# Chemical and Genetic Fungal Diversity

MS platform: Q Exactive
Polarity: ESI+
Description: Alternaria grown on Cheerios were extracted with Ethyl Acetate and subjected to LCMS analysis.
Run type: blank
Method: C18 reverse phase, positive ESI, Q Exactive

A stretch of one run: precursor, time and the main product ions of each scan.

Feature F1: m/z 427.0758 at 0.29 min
98.975	56
158.997	114
170.996	163
177.007	82
182.996	77
189.007	166
201.007	259
219.018	212
237.028	90
243.018	219
261.028	999
265.023	122
273.028	94
279.039	387
291.039	140
321.049	318
351.060	70
427.076	264

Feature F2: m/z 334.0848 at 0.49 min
89.107	32
123.055	34
158.974	83
165.055	40
176.985	53
211.060	61
252.031	71
257.081	43
270.042	678
271.043	42
288.053	849
289.055	65
292.068	33
293.058	999
294.064	76
311.069	260
312.072	22
334.084	38

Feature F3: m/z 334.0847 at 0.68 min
120.057	15
158.974	104
176.984	68
224.036	19
225.021	14
252.031	87
257.081	35
270.042	749
271.046	49
288.053	846
289.056	66
292.066	19
293.058	999
294.065	77
311.069	316
312.075	26
334.085	58

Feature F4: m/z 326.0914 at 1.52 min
57.070	25
62.060	79
84.960	35
95.086	27
165.066	30
199.028	29
215.022	27
239.059	155
257.070	527
275.080	486
276.995	32
284.295	30
285.065	453
293.091	67
303.075	999
304.078	65
321.086	57
326.092	61

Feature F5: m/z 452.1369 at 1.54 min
67.054	25
79.054	40
93.070	47
119.085	29
121.101	26
137.096	33
147.081	86
165.090	44
183.101	51
253.009	39
270.042	274
273.042	25
288.053	271
364.085	34
416.116	34
434.125	121
435.128	22
452.137	999

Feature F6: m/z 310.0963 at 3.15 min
81.068	136
84.958	100
102.090	108
123.115	286
129.053	153
143.092	131
145.048	95
165.107	75
202.108	171
216.123	106
230.983	86
241.075	231
259.085	400
269.070	587
286.087	283
287.080	999
288.084	86
310.097	160

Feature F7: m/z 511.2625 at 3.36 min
70.946	13
163.073	26
177.088	971
178.091	31
181.050	14
207.099	999
208.102	60
220.034	11
253.141	54
269.134	33
283.151	480
284.154	42
301.162	145
329.193	13
359.203	11
377.214	49
383.165	11

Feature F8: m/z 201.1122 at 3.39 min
57.070	153
79.054	285
81.070	127
93.070	292
95.086	154
109.101	215
119.086	261
121.101	237
137.096	363
147.081	278
148.052	124
154.095	261
155.096	119
157.059	238
158.053	258
165.091	999
182.090	182
183.103	664

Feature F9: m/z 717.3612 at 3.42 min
84.081	36
216.123	77
217.081	47
217.126	48
218.128	44
261.107	590
262.109	35
293.133	999
294.136	73
323.144	351
325.159	211
337.159	754
338.161	59
355.170	490
356.173	41
370.163	91
385.181	177
555.147	181

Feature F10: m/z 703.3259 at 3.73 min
261.107	588
262.109	38
263.122	24
293.133	102
323.144	394
324.147	30
337.160	999
338.161	96
341.136	905
342.139	105
355.169	51
357.132	31
369.185	230
370.189	28
385.180	239
386.187	11

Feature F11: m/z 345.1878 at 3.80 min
163.073	553
164.077	18
165.088	11
177.088	999
178.092	39
195.099	10
207.099	579
208.102	29
239.125	87
253.141	34
269.136	49
283.151	28

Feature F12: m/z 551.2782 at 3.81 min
137.060	12
165.089	15
205.081	149
217.081	15
237.107	55
249.107	312
250.110	18
261.108	27
293.134	278
294.137	17
325.160	253
326.163	17
337.160	999
338.162	85
369.186	180
370.187	16
519.253	21
551.278	485

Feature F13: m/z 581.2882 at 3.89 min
205.081	95
217.081	165
237.107	66
249.107	611
250.110	28
261.107	155
281.134	19
293.133	224
325.159	213
337.159	999
338.162	76
369.185	33
487.225	125
519.251	572
520.254	79
551.278	528
552.280	66
581.284	17

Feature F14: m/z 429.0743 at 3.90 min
211.075	80
214.108	132
285.021	520
299.000	98
301.016	99
303.031	234
317.011	104
321.042	78
329.011	205
344.058	190
347.021	184
365.031	153
370.037	390
388.048	999
389.051	156
406.058	79
412.285	100
429.072	185

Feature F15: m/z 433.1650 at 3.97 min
123.055	307
177.089	47
206.055	47
207.100	53
229.075	58
236.058	47
254.070	116
272.081	999
273.084	77
290.091	259
295.096	125
336.004	99
345.017	74
378.051	142
392.066	425
393.070	52
414.190	60
433.166	936

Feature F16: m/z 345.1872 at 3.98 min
95.049	14
102.091	24
109.101	13
145.029	12
145.101	14
151.074	17
163.073	540
164.077	20
165.089	12
177.055	65
177.088	999
178.092	42
207.099	618
208.102	34
239.125	88
253.141	39
269.136	52
283.151	38

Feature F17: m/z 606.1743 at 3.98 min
117.034	19
145.028	218
163.073	21
177.055	999
178.058	47
207.098	15
254.070	42
272.081	313
290.091	84
295.096	36
412.107	408
413.110	40
430.117	183
431.121	17
453.133	68
565.148	60
583.159	46
606.177	22

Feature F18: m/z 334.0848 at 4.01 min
81.070	23
130.065	46
158.974	73
163.073	27
176.984	34
177.091	24
234.149	25
252.031	60
270.042	614
271.045	45
288.053	679
289.056	48
293.058	999
294.061	93
299.127	41
311.069	225
317.138	60
334.085	158

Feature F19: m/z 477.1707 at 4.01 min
85.065	14
147.044	13
177.016	30
217.081	23
249.107	60
261.107	168
272.081	19
309.107	44
341.133	318
342.137	29
353.097	23
415.134	999
416.136	120
423.253	14
435.169	16
441.264	25
459.274	24
477.177	13

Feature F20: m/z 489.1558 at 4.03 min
180.102	16
198.113	18
273.112	21
278.983	31
280.050	18
334.996	29
336.004	189
345.017	87
350.056	36
363.027	16
374.056	50
391.058	29
392.066	999
393.069	120
419.090	21
448.129	786
449.133	134
489.156	18

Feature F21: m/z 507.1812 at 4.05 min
123.055	24
177.055	26
177.088	37
207.099	23
261.107	999
262.110	57
323.144	89
339.081	33
383.107	108
385.121	27
392.067	81
415.134	791
416.136	85
445.144	253
446.147	27
448.129	68
459.160	112
460.164	18

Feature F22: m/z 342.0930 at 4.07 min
81.070	31
121.101	28
147.044	33
161.060	30
163.075	35
166.982	31
173.060	179
189.055	279
277.055	63
278.050	999
279.052	109
291.066	31
296.061	94
301.066	135
318.081	32
319.077	606
320.079	79
342.093	133

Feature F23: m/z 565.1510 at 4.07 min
177.055	188
217.086	319
233.081	71
243.085	293
254.069	126
261.076	512
269.061	180
272.081	999
287.072	379
290.091	298
295.096	156
480.131	100
485.140	223
498.144	171
503.150	133
521.163	81
529.130	74
547.141	79

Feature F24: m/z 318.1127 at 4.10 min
134.060	20
145.101	20
146.060	18
163.073	20
164.070	27
215.070	22
229.075	25
236.058	40
254.070	127
272.081	999
273.084	57
277.086	36
278.051	32
290.091	279
295.097	165
299.162	42
301.144	33
313.108	22

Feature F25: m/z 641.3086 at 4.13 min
217.081	222
249.107	559
261.107	491
281.133	130
293.133	468
325.159	205
337.159	640
367.170	135
369.186	70
455.197	55
487.225	329
519.251	999
520.253	108
531.251	262
549.263	222
551.278	411
563.277	410
581.288	156

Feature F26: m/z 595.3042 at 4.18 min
249.107	341
250.110	19
337.159	999
338.162	85
369.185	461
370.188	40
595.304	349

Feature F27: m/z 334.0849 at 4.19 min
95.049	15
129.055	14
158.974	75
163.073	34
176.985	43
224.037	13
225.109	10
252.031	64
270.042	608
271.045	41
273.076	26
288.053	643
289.056	53
293.058	999
294.061	86
311.069	229
312.072	22
334.085	240

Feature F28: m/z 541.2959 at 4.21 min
151.073	22
165.088	143
177.088	862
178.092	28
195.099	188
207.099	999
208.102	42
215.128	31
227.126	36
253.141	56
269.136	44
283.151	627
284.155	36
301.162	188
315.177	49
467.032	29
495.099	34
523.092	102

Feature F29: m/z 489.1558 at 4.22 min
180.102	17
278.982	31
280.050	17
293.993	15
334.995	32
336.004	192
337.007	18
345.017	86
350.056	38
374.056	50
391.058	27
392.066	999
393.069	126
419.090	20
448.129	812
449.132	128
470.279	20
489.156	16

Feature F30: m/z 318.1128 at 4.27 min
163.073	21
168.102	31
228.066	20
229.075	32
236.058	37
254.070	108
272.081	999
273.084	71
274.071	43
277.085	45
278.051	40
290.091	261
291.095	21
295.096	212
296.100	21
301.144	17
313.107	26
318.111	22

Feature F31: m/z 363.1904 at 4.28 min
107.085	19
109.101	20
145.102	23
163.073	447
177.088	313
207.099	407
221.115	41
225.110	90
239.125	96
269.136	192
274.142	51
283.151	28
287.145	35
292.152	59
327.195	29
345.062	43
345.206	38
363.188	999

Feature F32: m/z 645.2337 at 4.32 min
278.982	17
280.050	12
334.996	24
336.004	162
337.007	10
345.017	59
350.056	25
363.027	14
374.056	46
391.063	14
392.066	938
393.069	94
419.090	18
448.129	999
449.132	118
604.122	17

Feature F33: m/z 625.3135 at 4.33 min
177.088	52
207.099	70
217.081	311
249.107	819
250.110	43
261.107	207
293.133	114
337.159	784
338.162	65
367.170	124
369.186	340
399.197	63
531.252	119
563.277	999
564.279	158
595.304	460
596.306	72
625.314	78

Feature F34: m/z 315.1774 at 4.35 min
149.060	34
161.060	13
163.073	12
177.088	999
178.092	41
189.055	17
193.120	11
204.078	227
205.082	20
207.099	519
208.102	26
253.141	77
283.151	76

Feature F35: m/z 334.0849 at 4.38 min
134.096	97
158.974	74
163.073	164
176.985	41
180.102	126
225.109	72
252.031	63
270.042	581
271.045	37
288.053	648
289.051	186
290.054	52
293.058	999
294.061	91
305.081	155
306.085	55
311.069	238
334.082	507

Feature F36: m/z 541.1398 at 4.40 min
81.070	150
165.066	78
195.076	73
203.034	80
207.099	44
334.014	121
344.033	101
362.045	204
385.061	61
387.004	361
428.081	52
443.066	999
444.070	126
454.054	43
481.197	60
499.208	106
500.210	55
541.140	973

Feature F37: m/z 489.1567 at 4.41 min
180.102	14
278.982	30
280.050	17
293.993	16
334.996	31
336.004	192
337.007	18
345.017	90
350.056	35
363.027	17
374.056	50
391.059	25
392.067	999
393.069	115
419.091	21
448.129	821
449.132	121
489.154	16

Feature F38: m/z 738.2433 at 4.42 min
81.070	56
85.028	45
334.014	56
336.004	40
344.034	49
362.045	106
385.060	34
387.003	193
392.067	186
413.213	42
428.083	42
443.066	704
444.069	93
448.129	199
454.056	33
541.140	999
542.143	218
559.153	45

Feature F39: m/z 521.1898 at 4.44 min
137.060	10
151.074	8
163.073	7
177.055	13
177.088	23
199.133	21
207.098	18
247.061	9
251.092	8
283.151	8
287.056	8
311.125	11
352.152	13
369.154	11
459.158	9
503.284	236
504.283	22
521.190	999

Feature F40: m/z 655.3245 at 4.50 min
217.081	558
249.107	557
261.107	430
279.118	64
293.133	473
325.159	285
337.160	999
338.162	92
367.170	66
369.186	441
531.252	202
563.277	810
564.279	130
593.288	73
595.304	331
596.306	49
607.304	123
625.314	59

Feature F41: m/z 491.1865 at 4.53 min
261.108	42
293.133	400
309.107	106
325.160	130
337.007	55
337.159	404
341.134	46
385.160	110
392.066	117
393.070	331
394.071	105
399.138	59
417.186	713
418.189	95
429.148	85
449.132	316
450.134	117
491.186	999

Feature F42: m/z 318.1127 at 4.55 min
153.018	39
155.034	61
161.096	46
163.073	67
165.055	54
179.107	94
229.074	30
236.058	43
254.070	125
259.060	60
271.133	66
272.081	999
273.084	63
277.086	50
290.091	291
295.097	223
301.144	58
318.113	32

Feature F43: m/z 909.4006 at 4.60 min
401.195	19
437.216	999
438.219	116
439.231	17
495.175	120
496.177	12

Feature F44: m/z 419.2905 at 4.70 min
67.054	29
69.070	41
81.070	49
93.070	28
95.086	41
109.101	29
121.101	28
123.055	999
124.059	41
159.092	25
163.073	23
177.088	118
207.099	77
283.152	26
359.168	25
377.060	31
401.198	56
419.289	602

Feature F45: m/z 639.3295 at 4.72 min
165.089	57
177.089	73
195.099	31
207.099	62
249.107	85
261.107	43
281.134	24
293.133	128
310.148	25
325.159	36
337.160	241
369.186	105
381.185	37
413.212	66
534.251	33
575.277	31
607.304	48
639.330	999

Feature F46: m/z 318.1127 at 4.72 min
210.021	25
229.074	29
236.000	21
236.058	35
254.070	112
255.032	75
272.081	999
273.042	76
273.084	65
277.086	49
278.048	265
290.091	282
291.095	23
295.096	218
296.060	24
296.099	21
313.108	28
318.113	34

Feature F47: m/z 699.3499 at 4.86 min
163.073	40
177.088	52
207.099	78
261.107	308
293.133	305
325.159	104
337.159	696
338.163	57
369.185	55
413.212	64
575.277	570
576.279	93
607.304	999
608.306	157
637.314	42
639.329	214
651.329	225
652.332	39

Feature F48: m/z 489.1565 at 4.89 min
180.102	15
278.982	28
280.050	15
293.993	15
334.995	30
336.004	201
337.007	18
345.017	87
350.056	36
363.026	15
374.056	50
391.058	24
392.067	999
393.069	128
419.090	22
448.129	839
449.132	130
489.156	15

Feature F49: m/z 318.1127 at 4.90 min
95.049	22
107.086	22
163.073	25
229.074	22
236.058	38
254.070	117
256.228	18
272.081	999
273.084	66
277.087	60
278.050	37
285.041	19
290.091	310
291.094	18
295.097	257
296.100	23
313.107	30
318.113	45

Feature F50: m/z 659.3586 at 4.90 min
163.073	148
177.088	914
178.092	37
207.099	999
208.103	43
223.130	29
237.109	23
239.125	79
253.141	98
269.136	86
283.152	484
284.155	35
301.162	121
315.177	25
329.191	19
377.214	40
475.226	22
597.323	25

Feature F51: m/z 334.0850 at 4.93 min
158.974	72
163.073	47
176.985	49
224.037	20
251.257	24
252.031	62
257.081	65
269.266	22
270.042	586
271.045	41
288.053	667
289.056	54
293.058	999
294.062	94
297.261	22
311.069	258
315.272	43
334.084	344

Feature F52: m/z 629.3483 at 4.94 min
163.073	22
177.088	906
178.093	37
207.099	999
208.102	47
225.109	12
239.126	14
253.141	50
269.136	46
283.151	610
284.155	44
301.162	187
302.164	12
315.178	32
351.214	15
481.233	27
629.340	23

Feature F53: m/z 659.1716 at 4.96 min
89.060	11
163.073	39
177.088	294
178.091	11
207.099	295
239.125	24
253.140	22
269.136	11
283.152	106
301.161	17
337.160	999
338.162	80
393.071	11
449.133	12
627.145	40
659.172	583

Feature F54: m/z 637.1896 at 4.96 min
89.060	33
111.044	29
163.073	382
177.088	999
178.092	41
207.099	744
208.101	35
239.125	191
253.141	45
283.151	245
299.162	45
301.076	31
317.009	97
337.159	54
347.020	32
359.145	43
359.184	76
541.112	75

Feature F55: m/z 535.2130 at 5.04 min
177.088	253
207.099	262
208.102	11
253.141	11
261.107	14
283.152	82
293.134	10
337.160	999
338.162	73
356.132	11
369.185	38
397.182	30
416.178	18
461.213	99
462.216	13
505.202	10
507.219	12
535.213	641

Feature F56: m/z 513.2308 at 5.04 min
109.029	171
137.023	74
163.073	393
167.034	99
177.088	999
207.099	300
255.099	100
299.089	165
301.105	68
329.099	714
330.102	65
343.115	144
345.130	51
373.126	87
375.141	237
405.152	922
406.155	104
423.161	66

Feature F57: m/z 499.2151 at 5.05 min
109.029	174
137.023	98
163.073	615
167.034	93
177.088	983
207.099	427
255.099	125
299.089	178
301.105	81
329.099	823
330.102	73
343.115	130
361.125	435
373.126	77
375.141	230
405.152	999
406.154	115
423.162	103

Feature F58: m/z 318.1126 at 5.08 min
95.049	35
107.086	26
129.055	27
133.101	26
135.080	34
205.049	28
209.117	27
223.060	52
236.058	35
254.070	113
272.081	999
273.085	61
277.086	49
290.091	299
295.097	276
299.127	29
313.107	32
318.113	46

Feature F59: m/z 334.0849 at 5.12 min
69.070	19
81.070	20
158.974	76
163.074	35
176.985	44
243.133	38
252.031	65
252.138	18
257.081	34
270.043	643
271.046	45
288.053	679
289.056	55
293.059	999
294.062	93
311.069	268
312.073	30
334.084	360

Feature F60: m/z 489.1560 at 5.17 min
180.102	14
278.982	32
280.050	16
293.993	16
334.996	27
336.004	192
337.007	17
345.017	94
350.056	37
363.027	16
374.056	55
391.057	24
392.066	999
393.069	112
419.090	21
448.129	803
449.132	112
489.155	16

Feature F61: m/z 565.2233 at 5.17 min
163.073	40
177.088	306
207.099	319
243.065	50
253.141	35
283.152	97
305.134	56
307.148	34
337.160	129
367.170	999
368.173	90
485.123	250
486.127	38
491.223	75
503.226	33
529.115	102
547.361	172
565.222	854

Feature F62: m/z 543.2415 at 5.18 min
109.029	106
163.073	411
177.088	999
203.034	308
207.099	457
245.045	752
255.100	105
297.038	100
299.089	147
325.034	183
329.099	580
337.159	102
343.115	136
373.123	120
375.141	246
405.152	851
406.152	116
481.211	85

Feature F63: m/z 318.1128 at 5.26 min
60.045	28
81.070	21
95.086	28
107.086	31
109.101	24
229.074	33
236.059	32
254.070	114
272.081	999
273.084	66
276.996	21
277.087	56
290.092	302
295.097	275
296.100	24
301.144	21
313.108	33
318.113	59

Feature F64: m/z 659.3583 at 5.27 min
163.073	206
177.088	976
178.092	37
207.099	999
208.102	46
237.109	21
239.125	101
253.141	91
269.136	114
283.151	429
284.154	27
301.162	95
329.193	29
337.159	26
359.204	19
363.199	14
377.214	39
597.320	33

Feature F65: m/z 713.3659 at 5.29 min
177.088	98
207.099	115
261.107	76
273.107	19
283.151	18
293.133	30
305.134	20
337.159	607
338.162	53
369.186	276
370.188	25
381.186	20
413.212	113
619.302	18
651.330	999
652.332	191
683.355	177
684.357	34

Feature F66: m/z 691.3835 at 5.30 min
163.073	187
177.088	821
178.093	33
207.099	999
208.102	54
223.130	24
237.110	39
239.125	101
253.141	104
269.136	92
283.152	468
284.155	36
301.162	124
315.178	24
329.194	27
359.204	31
377.215	59
597.323	65

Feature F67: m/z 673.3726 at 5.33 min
177.088	947
178.093	35
207.099	999
208.102	47
225.110	12
229.156	29
253.141	47
269.135	34
283.151	550
284.154	40
301.162	135
302.164	13
329.193	33
359.203	21
369.203	88
370.207	11
377.214	51

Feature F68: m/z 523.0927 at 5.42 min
163.073	18
177.089	28
345.006	29
346.013	22
361.235	19
362.009	102
363.015	36
397.025	40
402.040	15
411.014	54
424.011	26
428.018	36
439.035	20
466.022	41
467.030	556
468.033	71
494.055	16
523.093	999

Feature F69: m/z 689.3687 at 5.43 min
163.073	139
177.088	841
178.093	38
207.099	999
208.102	54
223.130	45
237.110	42
239.125	66
253.140	113
269.136	89
283.152	480
284.154	37
301.162	131
329.193	32
377.215	32
385.197	25
475.228	39
627.147	38

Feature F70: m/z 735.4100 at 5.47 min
75.044	29
163.073	29
177.088	965
178.092	43
193.120	41
207.099	999
208.102	50
223.130	77
237.109	47
253.141	166
269.136	43
283.151	469
284.154	45
301.162	105
329.193	160
377.214	69
445.215	29
475.227	38

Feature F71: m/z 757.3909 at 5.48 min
177.088	195
184.073	23
207.099	142
283.151	24
305.134	15
337.160	673
338.163	68
351.176	21
369.186	36
381.186	144
382.189	14
383.201	41
397.181	35
413.213	48
448.129	14
725.364	14
727.383	24
757.392	999

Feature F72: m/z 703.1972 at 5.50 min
177.089	540
178.093	20
207.099	490
208.102	19
253.141	38
261.107	9
283.152	134
284.155	7
301.162	11
329.193	18
337.160	53
351.178	9
381.186	72
383.202	19
603.252	15
671.171	44
672.177	7
703.197	999

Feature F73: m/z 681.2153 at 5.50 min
163.073	364
177.088	999
178.093	37
207.099	726
208.102	37
239.125	48
241.006	80
253.141	80
274.999	43
283.152	202
286.999	77
301.162	35
317.009	226
347.020	61
465.132	52
541.112	93
585.138	26
609.261	39

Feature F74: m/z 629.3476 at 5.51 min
177.088	885
178.093	30
207.099	999
208.102	44
225.110	11
253.141	54
269.136	42
283.152	640
284.154	46
301.162	141
302.164	10
315.178	32
325.141	40
326.144	47
327.147	23
